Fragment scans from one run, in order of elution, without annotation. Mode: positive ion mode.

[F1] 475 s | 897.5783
| m/z | rel. int. |
|---|---|
| 897.577 | 100 |
| 228.204 | 5 |
| 227.203 | 6 |
| 135.002 | 6 |

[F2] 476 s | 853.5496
| m/z | rel. int. |
|---|---|
| 853.550 | 100 |
| 597.498 | 2 |
| 228.201 | 1 |
| 227.199 | 3 |

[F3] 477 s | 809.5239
| m/z | rel. int. |
|---|---|
| 809.523 | 100 |
| 439.222 | 1 |
| 228.205 | 1 |
| 227.204 | 1 |
| 185.077 | 1 |
| 184.074 | 11 |

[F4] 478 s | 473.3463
| m/z | rel. int. |
|---|---|
| 473.345 | 100 |
| 80.947 | 2 |

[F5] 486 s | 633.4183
| m/z | rel. int. |
|---|---|
| 633.418 | 100 |
| 493.386 | 4 |
| 308.299 | 7 |

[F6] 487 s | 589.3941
| m/z | rel. int. |
|---|---|
| 589.394 | 100 |
| 587.548 | 6 |
| 229.203 | 3 |
| 192.951 | 3 |

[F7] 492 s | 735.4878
| m/z | rel. int. |
|---|---|
| 735.488 | 100 |
| 599.512 | 4 |
| 379.278 | 3 |
| 378.270 | 22 |
| 377.269 | 40 |
| 304.265 | 4 |
| 184.073 | 6 |

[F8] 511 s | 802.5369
| m/z | rel. int. |
|---|---|
| 354.270 | 24 |
| 353.266 | 100 |
| 184.073 | 14 |

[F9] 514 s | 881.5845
| m/z | rel. int. |
|---|---|
| 881.577 | 100 |
| 578.526 | 9 |
| 577.516 | 10 |
| 283.023 | 11 |
| 226.946 | 6 |

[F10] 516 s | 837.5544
| m/z | rel. int. |
|---|---|
| 837.555 | 100 |
| 778.597 | 4 |
| 777.588 | 3 |
| 776.605 | 3 |
| 654.621 | 3 |
| 575.497 | 3 |
| 185.075 | 3 |
| 184.073 | 17 |

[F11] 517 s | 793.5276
| m/z | rel. int. |
|---|---|
| 793.531 | 100 |
| 606.544 | 3 |
| 605.550 | 6 |
| 184.073 | 13 |

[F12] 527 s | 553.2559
| m/z | rel. int. |
|---|---|
| 553.256 | 72 |
| 551.636 | 46 |
| 550.628 | 100 |
| 419.184 | 7 |

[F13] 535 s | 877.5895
| m/z | rel. int. |
|---|---|
| 877.584 | 100 |
| 577.524 | 6 |
| 575.501 | 5 |
| 283.017 | 4 |
| 140.068 | 3 |

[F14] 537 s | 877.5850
| m/z | rel. int. |
|---|---|
| 877.590 | 100 |
| 577.518 | 11 |
| 576.505 | 8 |
| 575.498 | 15 |
| 283.022 | 5 |

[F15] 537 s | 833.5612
| m/z | rel. int. |
|---|---|
| 833.558 | 100 |
| 831.522 | 4 |
| 654.616 | 3 |
| 652.602 | 3 |
| 184.072 | 20 |

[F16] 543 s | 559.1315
| m/z | rel. int. |
|---|---|
| 559.131 | 100 |
| 357.065 | 5 |
| 301.057 | 4 |
| 287.019 | 3 |
| 227.039 | 5 |
| 225.058 | 5 |
| 224.061 | 2 |
| 223.064 | 3 |

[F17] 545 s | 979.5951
| m/z | rel. int. |
|---|---|
| 979.599 | 100 |
| 684.364 | 2 |
| 683.360 | 5 |
| 578.528 | 2 |
| 576.508 | 3 |
| 575.503 | 7 |
| 308.291 | 2 |
| 306.281 | 16 |
| 304.267 | 2 |
| 282.281 | 4 |

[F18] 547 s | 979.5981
| m/z | rel. int. |
|---|---|
| 979.597 | 100 |
| 782.478 | 2 |
| 700.356 | 2 |
| 699.354 | 3 |
| 683.357 | 3 |
| 577.520 | 4 |
| 576.504 | 2 |
| 575.502 | 6 |
| 308.294 | 3 |
| 307.308 | 2 |
| 306.278 | 10 |
| 282.280 | 3 |

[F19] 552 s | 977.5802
| m/z | rel. int. |
|---|---|
| 977.582 | 100 |
| 760.487 | 2 |
| 697.350 | 4 |
| 684.359 | 2 |
| 683.354 | 2 |
| 577.520 | 2 |
| 576.507 | 5 |
| 575.499 | 7 |
| 337.273 | 2 |
| 307.287 | 2 |
| 306.280 | 8 |
| 304.262 | 2 |
| 283.279 | 2 |

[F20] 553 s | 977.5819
| m/z | rel. int. |
|---|---|
| 977.581 | 100 |
| 779.548 | 3 |
| 599.505 | 2 |
| 576.505 | 3 |
| 575.507 | 10 |
| 308.299 | 3 |
| 307.286 | 2 |
| 306.278 | 12 |
| 304.264 | 4 |

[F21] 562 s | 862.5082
| m/z | rel. int. |
|---|---|
| 862.504 | 12 |
| 806.558 | 22 |
| 805.556 | 43 |
| 804.547 | 100 |
| 746.484 | 16 |
| 745.471 | 34 |
| 622.488 | 15 |
| 621.484 | 42 |
| 601.523 | 13 |
| 600.507 | 23 |
| 599.503 | 45 |
| 262.051 | 12 |
| 184.075 | 11 |
| 146.982 | 33 |

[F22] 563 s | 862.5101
| m/z | rel. int. |
|---|---|
| 862.515 | 10 |
| 806.558 | 16 |
| 805.556 | 57 |
| 804.553 | 100 |
| 746.484 | 27 |
| 745.474 | 40 |
| 622.486 | 6 |
| 621.483 | 45 |
| 601.518 | 10 |
| 600.505 | 27 |
| 599.507 | 42 |
| 263.237 | 8 |
| 184.075 | 7 |
| 146.981 | 47 |

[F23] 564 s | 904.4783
| m/z | rel. int. |
|---|---|
| 904.478 | 40 |
| 787.505 | 4 |
| 786.516 | 7 |
| 745.469 | 5 |
| 626.246 | 5 |
| 604.534 | 4 |
| 603.539 | 9 |
| 307.982 | 5 |
| 306.980 | 19 |
| 305.981 | 100 |
| 303.985 | 11 |
| 184.074 | 6 |
| 146.984 | 5 |
| 104.107 | 7 |

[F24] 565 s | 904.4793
| m/z | rel. int. |
|---|---|
| 904.477 | 41 |
| 902.487 | 4 |
| 786.503 | 5 |
| 603.538 | 4 |
| 599.501 | 5 |
| 307.977 | 6 |
| 306.985 | 22 |
| 305.981 | 100 |
| 303.985 | 6 |
| 104.109 | 4 |

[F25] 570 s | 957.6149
| m/z | rel. int. |
|---|---|
| 955.582 | 20 |
| 954.583 | 30 |
| 953.581 | 22 |
| 778.564 | 12 |
| 777.550 | 12 |
| 616.500 | 21 |
| 615.498 | 43 |
| 354.276 | 13 |
| 353.268 | 64 |
| 338.277 | 24 |
| 337.275 | 100 |
| 280.236 | 12 |
| 279.232 | 36 |
| 261.220 | 15 |

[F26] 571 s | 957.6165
| m/z | rel. int. |
|---|---|
| 955.589 | 14 |
| 954.579 | 30 |
| 953.584 | 8 |
| 777.553 | 11 |
| 633.506 | 10 |
| 616.496 | 14 |
| 615.501 | 49 |
| 354.273 | 14 |
| 353.269 | 64 |
| 338.278 | 21 |
| 337.273 | 100 |
| 280.236 | 9 |
| 279.234 | 27 |
| 261.219 | 8 |

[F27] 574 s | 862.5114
| m/z | rel. int. |
|---|---|
| 862.516 | 12 |
| 806.567 | 11 |
| 805.558 | 53 |
| 804.548 | 100 |
| 747.482 | 11 |
| 746.483 | 18 |
| 745.477 | 42 |
| 622.490 | 15 |
| 621.487 | 39 |
| 601.512 | 18 |
| 600.502 | 49 |
| 599.503 | 83 |
| 262.051 | 24 |
| 146.981 | 24 |

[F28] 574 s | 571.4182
| m/z | rel. int. |
|---|---|
| 571.419 | 100 |
| 569.571 | 11 |
| 569.521 | 5 |
| 569.455 | 6 |
| 568.569 | 24 |
| 312.303 | 5 |
| 311.292 | 6 |
| 284.300 | 7 |
| 283.269 | 7 |
| 123.042 | 6 |

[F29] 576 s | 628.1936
| m/z | rel. int. |
|---|---|
| 371.101 | 19 |
| 359.031 | 16 |
| 357.066 | 16 |
| 356.074 | 30 |
| 355.070 | 100 |
| 341.015 | 8 |
| 300.065 | 10 |
| 299.062 | 31 |
| 285.011 | 31 |
| 281.051 | 25 |
| 266.999 | 17 |
| 225.045 | 21 |
| 224.064 | 9 |
| 223.063 | 40 |

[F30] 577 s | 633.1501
| m/z | rel. int. |
|---|---|
| 633.150 | 100 |
| 359.030 | 3 |
| 357.069 | 5 |
| 356.070 | 6 |
| 355.071 | 3 |
| 317.212 | 3 |
| 301.061 | 3 |
| 285.005 | 4 |
| 227.040 | 3 |
| 223.065 | 6 |
| 207.032 | 4 |
| 184.074 | 3 |
| 73.046 | 4 |

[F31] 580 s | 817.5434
| m/z | rel. int. |
|---|---|
| 817.543 | 96 |
| 537.305 | 4 |
| 521.308 | 11 |
| 185.076 | 5 |
| 184.073 | 100 |

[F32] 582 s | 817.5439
| m/z | rel. int. |
|---|---|
| 817.544 | 40 |
| 521.306 | 4 |
| 185.076 | 9 |
| 184.074 | 100 |

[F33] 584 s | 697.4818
| m/z | rel. int. |
|---|---|
| 603.527 | 5 |
| 601.511 | 15 |
| 600.506 | 44 |
| 599.502 | 100 |
| 339.284 | 6 |
| 337.270 | 10 |
| 263.236 | 23 |
| 245.225 | 7 |
| 189.161 | 5 |
| 175.146 | 7 |
| 155.012 | 7 |
| 137.131 | 6 |
| 119.084 | 6 |
| 109.103 | 6 |

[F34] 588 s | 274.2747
| m/z | rel. int. |
|---|---|
| 274.276 | 100 |
| 256.265 | 26 |
| 230.141 | 12 |
| 88.075 | 10 |

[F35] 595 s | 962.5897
| m/z | rel. int. |
|---|---|
| 962.589 | 100 |
| 799.529 | 2 |
| 684.367 | 3 |
| 683.359 | 7 |
| 682.350 | 3 |
| 681.347 | 10 |

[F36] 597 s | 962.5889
| m/z | rel. int. |
|---|---|
| 962.589 | 100 |
| 903.507 | 1 |
| 800.544 | 2 |
| 799.548 | 2 |
| 736.543 | 2 |
| 685.364 | 1 |
| 684.369 | 5 |
| 683.368 | 9 |
| 682.350 | 3 |
| 681.345 | 11 |
| 347.093 | 1 |
| 175.148 | 1 |

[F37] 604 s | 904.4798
| m/z | rel. int. |
|---|---|
| 904.481 | 20 |
| 740.550 | 7 |
| 739.549 | 49 |
| 738.549 | 100 |
| 634.510 | 6 |
| 633.507 | 12 |
| 600.517 | 6 |
| 599.497 | 10 |
| 307.984 | 5 |
| 305.981 | 51 |
| 286.992 | 12 |

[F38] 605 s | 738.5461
| m/z | rel. int. |
|---|---|
| 738.550 | 100 |
| 599.496 | 4 |
| 598.492 | 15 |
| 597.489 | 33 |
| 337.274 | 10 |
| 307.283 | 14 |
| 306.280 | 68 |

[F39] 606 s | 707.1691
| m/z | rel. int. |
|---|---|
| 707.168 | 100 |
| 431.089 | 2 |
| 361.029 | 2 |
| 359.031 | 2 |
| 358.069 | 4 |
| 357.067 | 9 |
| 356.071 | 4 |
| 355.070 | 5 |
| 343.018 | 2 |
| 341.017 | 2 |
| 301.057 | 2 |
| 300.064 | 4 |
| 225.059 | 2 |
| 223.064 | 6 |

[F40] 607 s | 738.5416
| m/z | rel. int. |
|---|---|
| 738.549 | 52 |
| 598.491 | 19 |
| 597.487 | 36 |
| 337.274 | 12 |
| 307.283 | 20 |
| 306.279 | 100 |

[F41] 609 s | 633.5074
| m/z | rel. int. |
|---|---|
| 633.508 | 100 |
| 489.387 | 5 |
| 467.413 | 5 |
| 461.356 | 9 |
| 440.381 | 5 |
| 439.382 | 13 |
| 434.336 | 5 |
| 433.329 | 14 |
| 412.350 | 8 |
| 411.347 | 31 |
| 383.316 | 3 |
| 184.076 | 3 |
| 183.175 | 9 |
| 155.142 | 6 |

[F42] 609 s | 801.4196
| m/z | rel. int. |
|---|---|
| 799.526 | 24 |
| 798.521 | 62 |
| 797.520 | 27 |
| 745.477 | 7 |
| 738.552 | 6 |
| 634.510 | 42 |
| 633.506 | 100 |
| 621.482 | 15 |
| 599.503 | 6 |
| 519.292 | 10 |
| 433.329 | 8 |
| 411.349 | 10 |
| 184.074 | 19 |
| 146.982 | 16 |

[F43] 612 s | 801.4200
| m/z | rel. int. |
|---|---|
| 799.525 | 5 |
| 798.531 | 10 |
| 797.514 | 4 |
| 745.477 | 7 |
| 635.513 | 8 |
| 634.509 | 39 |
| 633.506 | 100 |
| 622.492 | 4 |
| 621.495 | 8 |
| 439.379 | 6 |
| 433.330 | 5 |
| 411.348 | 7 |
| 184.074 | 11 |
| 146.983 | 9 |

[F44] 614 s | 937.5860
| m/z | rel. int. |
|---|---|
| 937.586 | 100 |
| 935.735 | 6 |
| 934.726 | 9 |
| 933.721 | 9 |
| 681.356 | 5 |
| 618.518 | 5 |
| 617.515 | 14 |
| 599.505 | 14 |
| 371.259 | 4 |
| 339.289 | 6 |
| 338.275 | 9 |
| 337.275 | 51 |
| 335.256 | 6 |
| 163.060 | 4 |

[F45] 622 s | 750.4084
| m/z | rel. int. |
|---|---|
| 712.385 | 17 |
| 711.383 | 54 |
| 710.385 | 43 |
| 709.381 | 100 |
| 633.509 | 7 |
| 337.271 | 6 |
| 184.074 | 6 |

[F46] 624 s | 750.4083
| m/z | rel. int. |
|---|---|
| 713.385 | 5 |
| 712.381 | 14 |
| 711.383 | 43 |
| 710.385 | 55 |
| 709.380 | 100 |
| 634.515 | 6 |
| 633.503 | 11 |
| 337.271 | 8 |
| 184.075 | 8 |

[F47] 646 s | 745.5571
| m/z | rel. int. |
|---|---|
| 709.383 | 15 |
| 605.541 | 12 |
| 604.538 | 45 |
| 603.534 | 99 |
| 602.517 | 9 |
| 601.509 | 22 |
| 600.507 | 9 |
| 339.290 | 9 |
| 313.274 | 6 |
| 308.285 | 50 |
| 307.283 | 100 |
| 306.280 | 87 |
| 184.075 | 18 |
| 135.115 | 6 |

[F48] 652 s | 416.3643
| m/z | rel. int. |
|---|---|
| 416.365 | 25 |
| 191.106 | 21 |
| 177.090 | 5 |
| 164.083 | 5 |
| 152.081 | 13 |
| 151.075 | 100 |
| 150.068 | 24 |
| 135.080 | 5 |

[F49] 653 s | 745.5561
| m/z | rel. int. |
|---|---|
| 709.381 | 5 |
| 605.538 | 7 |
| 604.536 | 34 |
| 603.535 | 100 |
| 601.513 | 6 |
| 339.292 | 5 |
| 309.293 | 5 |
| 308.287 | 23 |
| 307.284 | 44 |
| 306.279 | 35 |
| 265.255 | 12 |
| 184.073 | 6 |
| 117.091 | 6 |

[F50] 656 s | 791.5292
| m/z | rel. int. |
|---|---|
| 791.527 | 100 |
| 789.535 | 2 |
| 788.614 | 1 |
| 616.499 | 2 |
| 615.498 | 3 |
| 536.290 | 4 |
| 535.290 | 10 |
| 512.294 | 1 |
| 511.289 | 5 |
| 457.235 | 7 |
| 439.226 | 1 |
| 337.272 | 3 |
| 185.076 | 1 |
| 184.073 | 20 |

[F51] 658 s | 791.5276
| m/z | rel. int. |
|---|---|
| 791.528 | 100 |
| 789.551 | 13 |
| 616.490 | 2 |
| 615.496 | 5 |
| 536.291 | 3 |
| 535.289 | 13 |
| 512.296 | 2 |
| 511.288 | 8 |
| 509.312 | 3 |
| 457.233 | 9 |
| 439.220 | 2 |
| 338.274 | 2 |
| 337.273 | 4 |
| 184.073 | 30 |

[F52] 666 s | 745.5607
| m/z | rel. int. |
|---|---|
| 605.540 | 13 |
| 604.538 | 44 |
| 603.534 | 100 |
| 308.290 | 18 |
| 307.283 | 39 |
| 306.280 | 25 |
| 265.254 | 13 |
| 135.116 | 5 |
| 109.101 | 5 |

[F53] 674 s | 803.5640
| m/z | rel. int. |
|---|---|
| 803.564 | 100 |
| 638.485 | 6 |
| 610.588 | 5 |
| 603.536 | 5 |
| 592.577 | 7 |
| 524.321 | 7 |
| 523.323 | 12 |
| 521.312 | 8 |

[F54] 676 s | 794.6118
| m/z | rel. int. |
|---|---|
| 794.611 | 100 |
| 792.574 | 2 |
| 791.573 | 2 |
| 475.152 | 3 |
| 473.162 | 5 |
| 457.231 | 9 |
| 439.218 | 3 |
| 375.062 | 2 |
| 195.003 | 3 |
| 184.072 | 6 |

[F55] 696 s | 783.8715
| m/z | rel. int. |
|---|---|
| 783.871 | 100 |
| 781.570 | 15 |
| 780.566 | 43 |
| 639.497 | 3 |
| 524.335 | 5 |
| 523.325 | 4 |
| 497.314 | 3 |
| 461.200 | 10 |
| 339.296 | 5 |
| 184.072 | 28 |
| 146.983 | 4 |

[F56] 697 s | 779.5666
| m/z | rel. int. |
|---|---|
| 779.566 | 100 |
| 640.502 | 7 |
| 639.492 | 6 |
| 523.323 | 11 |
| 497.308 | 7 |
| 496.834 | 4 |
| 496.330 | 6 |
| 467.311 | 5 |
| 461.205 | 9 |
| 447.294 | 4 |
| 438.289 | 6 |
| 185.072 | 5 |
| 184.074 | 17 |
| 80.947 | 4 |

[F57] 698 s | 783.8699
| m/z | rel. int. |
|---|---|
| 783.870 | 100 |
| 782.169 | 5 |
| 781.572 | 7 |
| 781.518 | 4 |
| 780.569 | 19 |
| 640.501 | 6 |
| 639.488 | 23 |
| 461.199 | 15 |
| 448.231 | 4 |
| 340.295 | 4 |
| 339.284 | 4 |
| 279.121 | 4 |
| 184.073 | 31 |
| 146.982 | 4 |

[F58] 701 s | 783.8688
| m/z | rel. int. |
|---|---|
| 783.871 | 100 |
| 639.492 | 7 |
| 613.476 | 7 |
| 462.207 | 6 |
| 461.200 | 20 |
| 437.207 | 6 |
| 353.160 | 6 |
| 184.075 | 38 |

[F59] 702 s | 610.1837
| m/z | rel. int. |
|---|---|
| 400.986 | 17 |
| 357.068 | 25 |
| 356.072 | 20 |
| 355.069 | 100 |
| 301.063 | 9 |
| 300.062 | 11 |
| 299.061 | 34 |
| 285.009 | 40 |
| 281.050 | 28 |
| 267.000 | 10 |
| 239.094 | 25 |
| 221.085 | 29 |
| 149.045 | 19 |
| 73.049 | 9 |

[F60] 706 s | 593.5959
| m/z | rel. int. |
|---|---|
| 593.597 | 5 |
| 591.326 | 4 |
| 590.429 | 4 |
| 365.107 | 4 |
| 328.338 | 6 |
| 327.335 | 22 |
| 311.316 | 18 |
| 310.311 | 100 |
| 309.328 | 22 |

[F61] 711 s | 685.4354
| m/z | rel. int. |
|---|---|
| 685.436 | 100 |

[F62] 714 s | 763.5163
| m/z | rel. int. |
|---|---|
| 763.511 | 6 |
| 761.631 | 5 |
| 664.319 | 4 |
| 459.238 | 5 |
| 458.234 | 18 |
| 457.235 | 100 |
| 439.222 | 7 |
| 337.278 | 6 |
| 195.005 | 10 |
| 102.071 | 6 |
| 101.071 | 76 |

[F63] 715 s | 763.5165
| m/z | rel. int. |
|---|---|
| 761.526 | 6 |
| 551.336 | 5 |
| 458.241 | 14 |
| 457.233 | 100 |
| 426.244 | 7 |
| 337.274 | 9 |
| 120.967 | 6 |
| 101.071 | 51 |

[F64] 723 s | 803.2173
| m/z | rel. int. |
|---|---|
| 803.218 | 100 |
| 641.504 | 5 |
| 619.446 | 5 |
| 146.980 | 6 |

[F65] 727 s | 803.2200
| m/z | rel. int. |
|---|---|
| 803.552 | 61 |
| 803.218 | 100 |
| 802.886 | 46 |

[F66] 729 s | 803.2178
| m/z | rel. int. |
|---|---|
| 803.218 | 100 |
| 800.485 | 4 |
| 799.485 | 4 |
| 146.984 | 5 |

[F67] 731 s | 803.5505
| m/z | rel. int. |
|---|---|
| 803.555 | 100 |
| 801.425 | 5 |
| 800.480 | 6 |
| 603.532 | 5 |
| 197.082 | 7 |
| 181.084 | 5 |
| 179.066 | 5 |
| 123.041 | 8 |

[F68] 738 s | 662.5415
| m/z | rel. int. |
|---|---|
| 662.540 | 99 |
| 608.389 | 8 |
| 607.407 | 8 |
| 551.332 | 17 |
| 495.264 | 16 |
| 462.361 | 26 |
| 461.361 | 56 |
| 440.384 | 30 |
| 439.379 | 100 |
| 439.207 | 11 |
| 411.354 | 9 |
| 184.179 | 9 |
| 183.174 | 30 |
| 95.086 | 9 |

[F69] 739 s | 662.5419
| m/z | rel. int. |
|---|---|
| 662.539 | 100 |
| 607.388 | 12 |
| 551.331 | 23 |
| 495.271 | 10 |
| 463.369 | 14 |
| 462.358 | 22 |
| 461.361 | 55 |
| 440.380 | 34 |
| 439.377 | 69 |
| 439.207 | 12 |
| 411.347 | 10 |
| 383.141 | 13 |
| 183.175 | 14 |
| 95.085 | 14 |

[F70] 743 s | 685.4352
| m/z | rel. int. |
|---|---|
| 685.436 | 100 |
| 683.426 | 9 |
| 440.379 | 10 |
| 439.377 | 17 |
| 349.150 | 5 |
| 285.010 | 5 |
| 183.174 | 8 |

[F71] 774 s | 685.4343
| m/z | rel. int. |
|---|---|
| 685.437 | 100 |
| 683.458 | 5 |
| 123.045 | 6 |

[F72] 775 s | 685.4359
| m/z | rel. int. |
|---|---|
| 685.435 | 100 |
| 683.440 | 5 |

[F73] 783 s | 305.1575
| m/z | rel. int. |
|---|---|
| 305.157 | 100 |
| 303.139 | 21 |
| 302.303 | 4 |
| 167.993 | 7 |

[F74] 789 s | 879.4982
| m/z | rel. int. |
|---|---|
| 879.496 | 100 |
| 305.002 | 8 |
| 287.995 | 6 |
| 286.991 | 90 |
| 283.019 | 11 |

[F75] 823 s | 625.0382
| m/z | rel. int. |
|---|---|
| 623.031 | 18 |
| 622.029 | 100 |
| 540.006 | 11 |

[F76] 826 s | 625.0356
| m/z | rel. int. |
|---|---|
| 623.032 | 18 |
| 622.029 | 100 |
| 540.006 | 12 |
| 477.989 | 4 |

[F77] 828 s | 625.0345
| m/z | rel. int. |
|---|---|
| 623.032 | 19 |
| 622.029 | 100 |
| 540.007 | 12 |
| 477.990 | 5 |

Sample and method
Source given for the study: food metagenome
Instrument: maXis
Preparation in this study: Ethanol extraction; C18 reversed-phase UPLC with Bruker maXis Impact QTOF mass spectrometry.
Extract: ethanol
Method: C18 RP-UPLC, Bruker maXis Impact QTOF
Material: food
Study: ONR - Human Diet - QTOF
Accession: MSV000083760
